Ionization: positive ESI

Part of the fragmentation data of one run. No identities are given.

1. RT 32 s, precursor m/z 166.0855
84.9584 3
93.0658 3
97.0278 2
103.0528 4
120.0795 100
121.0828 10
122.0955 3
131.0456 2
149.0576 4
166.0857 28

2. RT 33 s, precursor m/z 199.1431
84.0811 4
98.9738 5
100.0751 100
110.0979 6
110.1320 4
115.9821 5
117.0569 4
118.9422 5
126.0568 5
135.0436 7
139.0318 3
139.0754 4
139.9998 6
142.0416 4
143.9731 5
153.0062 6
154.0839 4
157.0313 3
166.0717 6
175.1167 6
176.0179 5
181.0090 3
181.0878 5
182.0803 4
184.0667 4
186.0392 5
194.0125 5
197.0669 10

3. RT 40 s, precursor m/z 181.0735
82.0345 8
82.0503 12
84.0804 13
86.0892 8
105.0564 7
112.9534 7
138.0638 10
148.9717 5
153.0185 9
156.1375 6
159.9646 8
163.0402 7
172.0651 13
176.0862 8
181.0734 100

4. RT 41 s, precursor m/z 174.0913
115.0531 41
118.0656 100
118.9453 77
127.0227 77
136.0893 51
145.9297 56
146.0618 72
147.0115 56
150.9670 64
151.0307 64
156.1379 100
161.0141 87
162.0305 69
170.9997 49

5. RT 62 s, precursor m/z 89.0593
87.0048 23
89.0594 100

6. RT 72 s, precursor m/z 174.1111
90.9475 6
93.0673 12
95.0843 4
97.0629 5
124.0756 4
127.0752 4
128.0357 7
128.8553 3
131.9342 5
132.9605 5
132.9814 5
141.0270 9
146.0598 5
156.0999 100
157.1047 18
164.9960 7
174.1109 50

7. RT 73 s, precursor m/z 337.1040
85.0280 6
110.0821 5
113.1252 5
137.0617 5
159.0097 7
164.0652 5
168.8804 7
193.0811 7
197.0775 6
211.0589 8
222.1272 7
224.0346 6
233.0841 7
234.0880 7
244.0894 7
252.9636 5
261.1548 6
262.0542 7
270.1386 5
292.0590 7
294.1378 7
310.1277 8
312.8990 5
313.2128 6
321.1893 7
331.0552 6
335.1598 10
337.1063 100

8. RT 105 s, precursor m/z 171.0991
74.9741 7
84.9587 5
102.9447 5
113.0771 4
121.0034 5
131.9490 5
136.9320 7
147.0319 7
149.0083 7
150.0130 5
167.0116 14
171.0979 100

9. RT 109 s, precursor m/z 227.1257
117.0729 7
119.0857 7
131.0455 8
132.0536 15
141.0536 11
144.0594 17
145.0653 34
147.0779 16
153.0714 8
158.0719 15
163.9415 12
169.1899 5
173.0954 100
174.1016 19
191.1055 44
203.0528 9
208.0343 12
209.1239 10
211.0973 10
212.0535 4

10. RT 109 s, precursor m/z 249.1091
80.0574 10
98.9725 13
133.9697 5
152.9868 10
155.9658 18
185.1375 9
196.0462 8
203.9721 5
209.0744 9
228.0381 9
246.0794 7
247.1559 5
249.1069 100

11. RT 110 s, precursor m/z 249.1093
133.9796 11
136.9672 7
137.1073 8
141.0347 8
145.0140 7
158.0823 7
162.0831 10
167.0400 9
179.0309 8
198.0118 6
203.0978 9
209.0810 15
217.0595 10
227.9375 10
233.0809 6
241.1131 14
242.9973 10
246.0963 13
249.1076 100

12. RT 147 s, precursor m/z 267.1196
78.0448 7
84.0815 8
85.0636 7
119.0857 8
131.0835 8
135.0435 7
135.0894 7
137.1045 8
142.0541 8
147.0384 7
147.0554 7
155.0722 7
158.0013 7
164.0597 8
176.9991 7
177.0500 7
180.0499 7
191.0871 12
193.1250 7
200.0447 16
223.0407 8
233.0910 7
235.1053 7
235.1430 9
248.0989 7
249.0995 9
250.0507 11
267.1192 100

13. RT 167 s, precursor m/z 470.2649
110.0688 5
124.0775 4
166.0859 5
178.0895 4
183.0882 4
194.0820 3
195.0894 3
196.1009 3
197.1027 5
198.1153 3
210.1192 3
211.1226 9
213.1409 3
225.1402 9
269.1299 3
270.1410 4
271.1436 7
272.1549 3
285.1629 9
330.1561 4
344.1723 9
345.1821 49
346.1821 9
347.1985 4
455.2506 3
468.2420 9
468.3103 11
470.2633 100

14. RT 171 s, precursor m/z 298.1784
83.0836 100
107.0671 13
108.0798 18
121.0882 22
122.0937 23
124.0750 18
126.0896 93
127.0925 24
132.0874 14
133.0682 13
135.1198 17
136.0738 19
166.0795 34
178.0912 12
195.0954 13
197.1006 23
198.1111 32
210.1138 23
211.1252 19
212.1276 26
219.0972 14
223.1286 14
224.1229 14
224.1516 14
225.1426 20
254.1309 15
271.1400 14
285.1625 30

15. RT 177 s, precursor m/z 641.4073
128.0610 9
131.0771 9
133.0692 10
141.0679 10
143.0843 9
157.0948 10
159.1162 21
161.1313 9
176.0699 10
197.0758 12
197.1332 18
198.1341 9
199.1431 11
227.1447 24
234.1055 9
239.1806 27
245.1500 9
257.1873 100
258.1909 9
265.1351 8
285.1821 44
297.0961 12
303.1935 93
304.1982 14
323.1634 8
331.1708 10
335.1175 12
466.1823 9

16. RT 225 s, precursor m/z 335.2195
155.0873 4
159.1099 5
171.9613 4
201.1631 4
212.0633 9
215.0146 6
219.8711 5
223.0471 4
233.1090 4
266.0474 5
270.0652 4
300.1373 5
306.2093 4
317.0298 7
331.3261 3
333.2050 3
333.2426 4
335.2178 100

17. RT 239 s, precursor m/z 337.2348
115.0118 6
193.9914 6
209.0690 4
225.1624 4
251.0406 6
261.0357 6
280.1719 7
313.1418 5
335.2211 9
337.2328 100

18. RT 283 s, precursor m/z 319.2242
95.0865 10
97.9892 4
137.1323 5
153.0892 5
159.1201 6
159.9716 4
174.9742 3
209.1422 4
221.1124 3
228.8871 4
228.9585 5
229.0389 3
233.1783 4
234.1647 4
235.0453 3
237.0935 6
243.1318 4
249.0408 4
269.1409 5
272.2065 3
284.1181 6
300.1977 7
301.2218 5
301.2538 4
312.0118 4
317.1840 4
319.2240 100

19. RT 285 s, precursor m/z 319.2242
95.0905 6
157.0687 7
163.1534 7
171.9781 7
175.1501 9
176.0815 6
189.9390 4
197.1819 13
202.0758 7
212.1267 8
232.2135 11
233.0697 9
257.1562 5
263.9001 9
275.9919 7
278.1343 7
295.6944 7
301.2123 17
302.2155 10
309.1762 7
314.6886 11
317.2449 9
319.2248 100

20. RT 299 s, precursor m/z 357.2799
93.0695 20
96.0671 11
125.1022 10
133.0950 9
135.1142 20
157.1011 11
158.0085 11
163.0763 10
175.1126 10
181.1206 12
190.7931 11
195.1365 11
209.1540 13
210.0838 11
215.1813 13
219.0589 14
230.1273 12
261.1873 12
266.2572 14
280.0985 10
316.1967 10
321.2542 10
336.2132 10
339.2643 17
340.2643 10
344.7161 10
355.2697 12
357.2805 100

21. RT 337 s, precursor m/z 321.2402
116.9795 43
131.0008 37
185.0064 50
245.2304 41
263.1194 26
297.1272 50
317.2433 26
319.2295 100
319.2681 39

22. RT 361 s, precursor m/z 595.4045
97.0619 6
130.9991 5
147.0491 6
181.0835 6
190.0219 7
224.1390 7
234.2070 10
236.1316 7
237.1103 6
245.0428 5
251.1169 6
267.0171 12
281.0980 6
310.1232 5
317.1800 63
318.1806 14
319.1772 8
335.1888 100
336.1818 5
337.1872 8
353.2069 5
460.2205 5
481.1277 6
515.3041 9
592.4275 15
593.2550 6
593.3152 5
593.3935 7

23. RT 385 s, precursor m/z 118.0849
76.9315 14
93.0662 7
94.9410 10
97.0073 11
118.0857 100

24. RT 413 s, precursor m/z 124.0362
104.0056 17
115.9640 10
124.0375 100

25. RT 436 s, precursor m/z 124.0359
83.0564 30
124.0358 100

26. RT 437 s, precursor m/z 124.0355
123.0413 5
124.0374 38
124.0860 100

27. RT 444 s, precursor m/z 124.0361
83.0575 7
96.9914 12
98.0049 16
115.9633 15
124.0373 100

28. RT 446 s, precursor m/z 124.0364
106.0114 19
107.0616 23
124.0388 100

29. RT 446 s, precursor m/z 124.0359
101.9472 49
106.0134 78
107.0546 56
116.9762 100
124.0353 63

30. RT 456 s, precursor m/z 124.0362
83.0516 100

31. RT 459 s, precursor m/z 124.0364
123.0812 18
124.0364 40
124.0563 17
124.0855 100

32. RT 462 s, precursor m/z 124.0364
123.0793 6
123.9609 5
124.0372 31
124.0872 100

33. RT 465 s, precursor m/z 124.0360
96.0482 39
124.0361 100

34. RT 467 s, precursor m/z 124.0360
80.0487 40
83.0634 36
87.9434 90
98.9960 38
100.0005 71
115.9693 21
124.0370 100

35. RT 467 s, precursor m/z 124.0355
84.0524 17
99.9453 15
124.0369 100

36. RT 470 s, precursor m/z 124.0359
83.0597 100
124.0350 56

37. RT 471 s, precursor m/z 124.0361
83.0567 25
124.0370 100

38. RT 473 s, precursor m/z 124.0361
123.0848 15
124.0360 5
124.0642 6
124.0856 100

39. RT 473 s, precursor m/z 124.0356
83.0640 26
124.0364 100

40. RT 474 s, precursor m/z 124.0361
83.0609 23
124.0361 100

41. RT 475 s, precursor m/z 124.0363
123.0849 17
123.9633 7
124.0404 17
124.0851 100

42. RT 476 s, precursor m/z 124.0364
106.7722 13
124.0375 100

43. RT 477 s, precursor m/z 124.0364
107.0206 41
124.0352 100

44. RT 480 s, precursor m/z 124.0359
123.0534 8
123.0892 18
123.9658 5
124.0376 17
124.0873 100

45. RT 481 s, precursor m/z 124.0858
83.0586 6
124.0863 100

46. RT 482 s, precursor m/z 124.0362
81.0679 9
88.0040 19
95.0848 13
97.0778 20
107.0545 14
124.0384 100

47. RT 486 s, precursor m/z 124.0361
113.9613 19
124.0340 100

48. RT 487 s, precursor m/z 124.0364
83.0603 17
84.0584 23
124.0359 100

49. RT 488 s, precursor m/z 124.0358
123.0823 20
124.0356 26
124.0573 3
124.0866 100
124.1112 4

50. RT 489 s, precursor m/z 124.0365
98.0070 20
124.0364 100

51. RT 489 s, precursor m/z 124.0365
83.0634 33
110.0162 17
124.0337 100
